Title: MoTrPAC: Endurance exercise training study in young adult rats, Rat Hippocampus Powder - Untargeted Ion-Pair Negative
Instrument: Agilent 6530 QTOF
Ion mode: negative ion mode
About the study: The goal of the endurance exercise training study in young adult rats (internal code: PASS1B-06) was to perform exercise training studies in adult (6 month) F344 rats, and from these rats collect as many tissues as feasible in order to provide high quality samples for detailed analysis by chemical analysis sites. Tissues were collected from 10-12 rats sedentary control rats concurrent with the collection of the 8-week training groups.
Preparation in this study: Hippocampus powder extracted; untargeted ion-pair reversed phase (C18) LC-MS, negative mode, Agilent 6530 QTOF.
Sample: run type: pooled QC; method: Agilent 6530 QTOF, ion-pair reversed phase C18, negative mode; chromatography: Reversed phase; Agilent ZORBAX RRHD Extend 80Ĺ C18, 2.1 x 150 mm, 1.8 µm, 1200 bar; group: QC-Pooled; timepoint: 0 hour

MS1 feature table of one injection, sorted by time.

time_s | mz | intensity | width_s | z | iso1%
654 | 1094.897 | 1.0e3 | 6 | - | -
654 | 1087.878 | 1.0e3 | 5 | 1 | 55
654 | 1071.968 | 9.4e2 | 6 | - | -
655 | 612.948 | 3.1e3 | 8 | 1 | 15
655 | 771.948 | 2.9e3 | 5 | - | -
655 | 549.954 | 2.9e3 | 7 | - | -
655 | 1152.205 | 1.9e3 | 7 | 1 | 66
655 | 1100.911 | 1.5e3 | 5 | - | -
655 | 815.911 | 1.4e3 | 5 | - | -
655 | 587.980 | 1.2e3 | 8 | - | -
655 | 1028.992 | 1.2e3 | 7 | - | -
655 | 625.942 | 1.1e3 | 6 | - | -
655 | 727.158 | 9.5e2 | 8 | - | -
656 | 734.152 | 2.9e3 | 8 | 1 | 59
656 | 1078.929 | 2.9e3 | 8 | 1 | 37
656 | 793.932 | 1.7e3 | 7 | - | -
656 | 558.901 | 1.5e3 | 10 | - | -
656 | 790.167 | 1.4e3 | 11 | 1 | 49
656 | 1159.040 | 1.4e3 | 10 | - | -
656 | 264.952 | 1.2e3 | 7 | - | -
657 | 733.149 | 3.7e3 | 9 | - | -
657 | 885.116 | 1.6e3 | 7 | 1 | 49
657 | 1181.025 | 1.6e3 | 6 | - | -
657 | 719.907 | 1.1e3 | 10 | - | -
657 | 755.129 | 9.5e2 | 7 | 1 | 67
657 | 1122.895 | 9.0e2 | 9 | - | -
658 | 674.030 | 3.2e3 | 7 | 1 | 25
658 | 768.182 | 3.0e3 | 8 | 1 | 35
658 | 634.930 | 1.5e3 | 9 | - | -
658 | 948.132 | 1.3e3 | 9 | 1 | 72
658 | 696.014 | 1.1e3 | 3 | - | -
659 | 750.928 | 1.0e3 | 24 | - | -
661 | 804.095 | 9.5e2 | 7 | - | -
662 | 662.216 | 2.2e3 | 7 | 1 | 30
664 | 449.105 | 2.0e3 | 5 | - | -
664 | 611.145 | 1.3e3 | 32 | - | -
668 | 683.129 | 4.2e3 | 6 | 1 | 24
668 | 705.112 | 1.2e3 | 7 | - | -
669 | 784.073 | 1.3e3 | 11 | 1 | 38
670 | 749.924 | 1.3e3 | 21 | - | -
671 | 1168.053 | 9.8e2 | 19 | - | -
672 | 194.989 | 2.6e3 | 6 | - | -
672 | 443.183 | 1.5e3 | 7 | - | -
672 | 84.991 | 1.5e3 | 8 | - | -
672 | 459.194 | 1.4e3 | 6 | - | -
672 | 130.993 | 1.4e3 | 11 | - | -
673 | 1146.068 | 3.7e3 | 12 | 1 | 43
673 | 178.978 | 2.7e3 | 9 | - | -
674 | 132.924 | 2.6e3 | 16 | - | -
674 | 395.149 | 1.0e3 | 8 | - | -
675 | 377.191 | 1.2e3 | 6 | - | -
675 | 1122.095 | 1.2e3 | 10 | - | -
676 | 1104.148 | 1.9e3 | 8 | 2 | 97
676 | 226.995 | 1.8e3 | 31 | - | -
676 | 112.986 | 1.8e3 | 11 | - | -
676 | 1131.107 | 1.8e3 | 11 | 1 | 28
676 | 1108.626 | 1.1e3 | 7 | 2 | 216
676 | 1097.634 | 1.0e3 | 6 | 2 | 105
677 | 207.012 | 1.8e3 | 4 | - | -
677 | 1072.680 | 1.4e3 | 7 | - | -
677 | 1119.613 | 9.2e2 | 6 | - | -
677 | 838.128 | 9.1e2 | 8 | - | -
678 | 327.196 | 1.5e3 | 19 | - | -
678 | 1129.093 | 1.5e3 | 7 | 1 | 34
678 | 1115.639 | 1.1e3 | 7 | 1 | 71
679 | 59.015 | 2.3e3 | 15 | - | -
680 | 1149.088 | 1.3e3 | 6 | - | -
680 | 1153.089 | 1.3e3 | 9 | - | -
682 | 788.089 | 3.8e3 | 8 | 1 | 31
682 | 810.070 | 1.8e3 | 9 | 1 | 24
683 | 895.049 | 1.7e3 | 7 | 1 | 27
683 | 873.066 | 1.6e3 | 6 | 1 | 30
685 | 115.921 | 1.9e3 | 15 | - | -
688 | 808.118 | 2.8e3 | 7 | 1 | 35
688 | 100.934 | 1.8e3 | 12 | - | -
691 | 366.265 | 3.7e3 | 9 | - | -
691 | 402.297 | 2.0e3 | 8 | - | -
691 | 401.901 | 9.3e2 | 6 | - | -
692 | 913.914 | 1.4e3 | 5 | 2 | 101
693 | 399.322 | 2.6e3 | 7 | 1 | 19
693 | 372.215 | 2.2e3 | 10 | - | -
693 | 231.944 | 1.4e3 | 14 | - | -
693 | 339.301 | 1.1e3 | 10 | - | -
693 | 116.929 | 9.3e2 | 17 | - | -
694 | 612.252 | 2.2e3 | 6 | 1 | 22
699 | 477.185 | 2.1e3 | 7 | - | -
699 | 131.945 | 1.4e3 | 14 | - | -
701 | 168.990 | 1.8e3 | 8 | - | -
702 | 784.150 | 9.3e2 | 15 | 1 | 54
706 | 201.022 | 1.1e3 | 8 | - | -
707 | 357.311 | 1.1e3 | 11 | - | -
711 | 485.334 | 1.8e3 | 6 | - | -
713 | 339.301 | 3.2e3 | 10 | - | -
713 | 340.305 | 1.7e3 | 4 | - | -
714 | 180.990 | 1.0e3 | 8 | - | -
715 | 741.810 | 1.5e3 | 25 | - | -
715 | 307.982 | 1.0e3 | 7 | - | -
716 | 161.914 | 1.5e3 | 25 | - | -
717 | 244.985 | 2.2e3 | 10 | - | -
717 | 571.854 | 1.2e3 | 36 | - | -
